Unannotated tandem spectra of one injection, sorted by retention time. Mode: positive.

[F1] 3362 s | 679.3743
- Vs [above 60% of base peak]: 323.339 662.439
- S [25-60%]: 322.042
- M [5-25%]: 183.984 305.313 660.721 661.823

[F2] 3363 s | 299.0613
- Vs [above 60% of base peak]: 281.217 283.187
- M [5-25%]: 91.117 143.121 181.141 197.094 199.174 229.249 233.159 239.271 241.169 253.306 257.305 282.078

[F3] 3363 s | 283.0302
- Vs [above 60% of base peak]: 265.329
- S [25-60%]: 247.156 266.234 267.108
- M [5-25%]: 121.041 129.094 133.073 139.113 149.192 157.145 227.246 237.227 269.103
- W [below 5%]: 183.112

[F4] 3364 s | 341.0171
- Vs [above 60% of base peak]: 325.005 326.084
- M [5-25%]: 97.117 109.092 281.273 285.273 323.330 327.015
- W [below 5%]: 267.328

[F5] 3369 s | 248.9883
- Vs [above 60% of base peak]: 248.989
- S [25-60%]: 132.138
- M [5-25%]: 118.122 161.096 191.999 195.874 238.966
- W [below 5%]: 142.141 231.221

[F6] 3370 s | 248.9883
- Vs [above 60% of base peak]: 132.072
- S [25-60%]: 118.032
- M [5-25%]: 176.075 231.198
- W [below 5%]: 133.052 161.123 203.200

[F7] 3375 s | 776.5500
- Vs [above 60% of base peak]: 390.290 391.314 635.596
- S [25-60%]: 386.284 392.303 591.602 758.632
- M [5-25%]: 385.305 387.302 733.542
- W [below 5%]: 184.050

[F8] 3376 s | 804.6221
- Vs [above 60% of base peak]: 619.696 745.620 746.685
- M [5-25%]: 184.102 605.756 621.652 663.680

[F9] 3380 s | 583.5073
- Vs [above 60% of base peak]: 279.270 527.442
- S [25-60%]: 565.673
- M [5-25%]: 203.219 267.198 269.249 277.315 285.164 287.327 425.521 471.424 491.537 509.527 547.708

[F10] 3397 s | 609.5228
- Vs [above 60% of base peak]: 279.235 305.278 591.626
- S [25-60%]: 355.057
- M [5-25%]: 269.181 281.293 285.218 287.289 311.311 517.505 535.620 553.514 573.682 592.740

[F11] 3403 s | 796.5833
- Vs [above 60% of base peak]: 184.048
- S [25-60%]: 736.664
- M [5-25%]: 612.692 655.758 735.738 737.629 753.697

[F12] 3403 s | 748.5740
- Vs [above 60% of base peak]: 184.073
- S [25-60%]: 185.077
- M [5-25%]: 186.077 705.481
- W [below 5%]: 607.500

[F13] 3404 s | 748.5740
- Vs [above 60% of base peak]: 183.991
- M [5-25%]: 184.988 185.996 364.257 385.302 624.610 704.509 705.559
- W [below 5%]: 607.584

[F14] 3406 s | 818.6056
- Vs [above 60% of base peak]: 183.991
- S [25-60%]: 677.629
- M [5-25%]: 759.581
- W [below 5%]: 633.633 635.559

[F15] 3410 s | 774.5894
- Vs [above 60% of base peak]: 184.038
- M [5-25%]: 185.010 186.016 390.309 650.655 730.610 731.612
- W [below 5%]: 632.653

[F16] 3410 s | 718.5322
- Vs [above 60% of base peak]: 184.073 577.519
- S [25-60%]: 578.522
- W [below 5%]: 185.077

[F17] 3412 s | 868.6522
- Vs [above 60% of base peak]: 683.706
- S [25-60%]: 810.706
- M [5-25%]: 490.544 727.757 808.598 809.595

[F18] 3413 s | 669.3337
- Vs [above 60% of base peak]: 295.288
- S [25-60%]: 340.017 652.271
- M [5-25%]: 277.313 296.233 653.306

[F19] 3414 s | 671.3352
- Vs [above 60% of base peak]: 654.386
- S [25-60%]: 295.303 297.353
- M [5-25%]: 340.094 341.158 342.081 652.429 653.566

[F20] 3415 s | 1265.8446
- Vs [above 60% of base peak]: 956.862 958.245 958.945
- S [25-60%]: 632.761 974.806 1247.960
- M [5-25%]: 606.135 614.929 615.979 754.662 833.843 923.698 1086.871 1203.136

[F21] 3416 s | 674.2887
- Vs [above 60% of base peak]: 674.286
- S [25-60%]: 364.313
- M [5-25%]: 311.279 656.720 657.510
- W [below 5%]: 336.217 390.331

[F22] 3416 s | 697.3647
- Vs [above 60% of base peak]: 599.632
- M [5-25%]: 311.356 572.708 573.569 577.634 678.922 679.787 680.549

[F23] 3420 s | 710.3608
- Vs [above 60% of base peak]: 585.543 586.694
- M [5-25%]: 184.023 186.120 350.333 385.253 530.704 563.655 612.712 654.706 667.600 691.772 692.767 693.670

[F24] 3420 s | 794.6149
- Vs [above 60% of base peak]: 184.073
- M [5-25%]: 185.077 264.269 611.500 653.547

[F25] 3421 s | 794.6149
- Vs [above 60% of base peak]: 653.683
- S [25-60%]: 184.044 735.597
- M [5-25%]: 264.277 611.638 614.748 632.753 652.916
- W [below 5%]: 185.027

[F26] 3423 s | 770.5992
- Vs [above 60% of base peak]: 183.999
- M [5-25%]: 184.979 710.600 711.666
- W [below 5%]: 185.991

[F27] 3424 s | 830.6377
- Vs [above 60% of base peak]: 184.073 647.501
- S [25-60%]: 146.982
- M [5-25%]: 367.194 625.517 771.492

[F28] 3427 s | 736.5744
- Vs [above 60% of base peak]: 184.073
- S [25-60%]: 185.077
- M [5-25%]: 186.078

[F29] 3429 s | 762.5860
- Vs [above 60% of base peak]: 184.060
- S [25-60%]: 378.330
- M [5-25%]: 185.077 186.054 385.341 744.689

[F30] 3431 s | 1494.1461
- Vs [above 60% of base peak]: 734.646 760.633
- M [5-25%]: 748.657 774.646 917.670 943.700 1435.113

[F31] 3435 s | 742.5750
- Vs [above 60% of base peak]: 183.993 601.622
- M [5-25%]: 682.604 683.570 699.592
- W [below 5%]: 502.378 600.799 698.575

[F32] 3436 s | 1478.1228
- Vs [above 60% of base peak]: 718.691 719.720 760.718 761.734
- M [5-25%]: 732.737 733.725 734.654 735.725 744.740 745.828 774.750 775.755 943.786 944.821

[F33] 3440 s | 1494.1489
- Vs [above 60% of base peak]: 734.714 735.690 760.695 761.694
- S [25-60%]: 736.681 762.683
- M [5-25%]: 748.720 749.694 750.691 774.712 775.738 776.698 944.780 1437.179

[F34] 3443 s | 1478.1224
- Vs [above 60% of base peak]: 718.683 760.678
- M [5-25%]: 732.785 734.683 744.743 774.788 943.784 1419.256

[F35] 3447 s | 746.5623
- Vs [above 60% of base peak]: 184.009 605.648
- S [25-60%]: 604.693
- M [5-25%]: 603.694

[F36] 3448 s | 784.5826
- Vs [above 60% of base peak]: 724.641
- S [25-60%]: 184.031 725.588
- M [5-25%]: 600.630 601.603 723.692

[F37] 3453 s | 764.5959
- Vs [above 60% of base peak]: 184.073
- S [25-60%]: 185.077 186.078
- M [5-25%]: 125.000 187.081

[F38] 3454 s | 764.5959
- Vs [above 60% of base peak]: 184.009
- S [25-60%]: 185.049 186.063
- M [5-25%]: 187.001 378.253 623.638 705.669
- W [below 5%]: 746.688

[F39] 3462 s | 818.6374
- Vs [above 60% of base peak]: 184.022 760.705
- S [25-60%]: 677.677 759.656
- M [5-25%]: 633.690 758.870

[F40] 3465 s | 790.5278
- Vs [above 60% of base peak]: 184.073
- S [25-60%]: 120.966 164.008 185.077 186.078 649.517
- M [5-25%]: 125.000 341.305 463.222 627.534
- W [below 5%]: 95.085 187.081 605.552

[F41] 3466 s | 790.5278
- Vs [above 60% of base peak]: 649.643 747.601
- M [5-25%]: 184.026 185.012 605.688 667.664 731.624
- W [below 5%]: 186.012

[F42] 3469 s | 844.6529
- Vs [above 60% of base peak]: 659.733 703.737 786.756
- S [25-60%]: 785.674
- M [5-25%]: 184.045 658.837 784.746 826.904

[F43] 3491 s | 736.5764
- Vs [above 60% of base peak]: 184.073
- S [25-60%]: 185.077
- M [5-25%]: 186.078
- W [below 5%]: 125.000

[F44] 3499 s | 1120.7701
- Vs [above 60% of base peak]: 616.703 1102.946
- M [5-25%]: 634.894 778.900 940.962 958.770
- W [below 5%]: 786.922 795.936 807.591

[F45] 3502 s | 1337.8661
- Vs [above 60% of base peak]: 786.738 1133.947
- S [25-60%]: 971.820 973.072 1055.561 1116.841 1135.019 1319.980
- M [5-25%]: 621.998 760.651 787.736 798.726 954.690 1176.009

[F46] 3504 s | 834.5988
- Vs [above 60% of base peak]: 183.999 775.605
- M [5-25%]: 651.716 774.613

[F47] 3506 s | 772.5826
- Vs [above 60% of base peak]: 183.998
- S [25-60%]: 631.702
- M [5-25%]: 630.681
- W [below 5%]: 629.680 712.641 729.647

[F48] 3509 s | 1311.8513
- Vs [above 60% of base peak]: 760.765 1294.136
- S [25-60%]: 604.889 1090.947
- M [5-25%]: 622.934 685.514 784.897 786.808 820.933 848.960 938.770 1029.857 1055.958 1197.973

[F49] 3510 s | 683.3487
- Vs [above 60% of base peak]: 309.285 666.136
- M [5-25%]: 291.268 340.015 552.629 664.632
- W [below 5%]: 308.672 646.808

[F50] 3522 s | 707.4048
- Vs [above 60% of base peak]: 351.379
- S [25-60%]: 184.001 322.024 333.361 690.373
- W [below 5%]: 185.085

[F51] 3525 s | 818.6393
- Vs [above 60% of base peak]: 633.658
- S [25-60%]: 183.955
- M [5-25%]: 504.449 677.556 759.644 760.736 775.646
- W [below 5%]: 774.996

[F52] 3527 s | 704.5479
- Vs [above 60% of base peak]: 364.371 365.350
- S [25-60%]: 340.369 366.344 686.708
- M [5-25%]: 184.064 339.388 341.369 390.358 391.372 392.370 685.740
- W [below 5%]: 563.686

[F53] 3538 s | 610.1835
- Vs [above 60% of base peak]: 355.070
- S [25-60%]: 221.085
- M [5-25%]: 149.045 239.095 266.999 281.051 285.010 299.062 400.985 415.037 418.995
- W [below 5%]: 344.977

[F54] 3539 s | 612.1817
- Vs [above 60% of base peak]: 355.070 357.068
- S [25-60%]: 149.045 221.084 285.010 356.071
- M [5-25%]: 223.081 239.095 281.051 283.048 287.007 299.062 301.059 402.983

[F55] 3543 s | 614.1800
- Vs [above 60% of base peak]: 357.067 359.065
- S [25-60%]: 221.084 223.080 287.007 356.070 358.067
- M [5-25%]: 149.045 151.041 283.048 301.059 355.070 402.982 404.980

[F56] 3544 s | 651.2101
- Vs [above 60% of base peak]: 632.834 633.777
- M [5-25%]: 294.228 353.844 559.593 589.917 591.873 593.550 595.684 634.746
- W [below 5%]: 341.359 564.572 615.680 631.780

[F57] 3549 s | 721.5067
- Vs [above 60% of base peak]: 184.073
- M [5-25%]: 146.982 185.077 186.077 495.268 551.327 607.390

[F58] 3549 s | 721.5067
- Vs [above 60% of base peak]: 184.153 580.737
- S [25-60%]: 185.007
- M [5-25%]: 574.630 575.913 578.677 579.706 597.665 663.037 663.735 703.828 704.744
- W [below 5%]: 482.519 664.426

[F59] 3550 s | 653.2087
- Vs [above 60% of base peak]: 341.368 634.830 635.758
- S [25-60%]: 367.370 597.470 636.631
- M [5-25%]: 169.175 203.126 295.260 313.337 343.299 369.382 372.444 595.621

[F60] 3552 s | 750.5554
- Vs [above 60% of base peak]: 707.609
- S [25-60%]: 184.007 364.284 390.345 626.610
- M [5-25%]: 361.272 387.325 392.323 412.315 609.624 625.632 663.567 708.611 732.613

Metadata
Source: Homo sapiens
Acquired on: LTQ Orbitrap Velos
Time: 24 h
Method: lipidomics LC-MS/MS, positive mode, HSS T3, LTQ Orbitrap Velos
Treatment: icMERS-CoV infection
Material: primary lung fibroblasts
Data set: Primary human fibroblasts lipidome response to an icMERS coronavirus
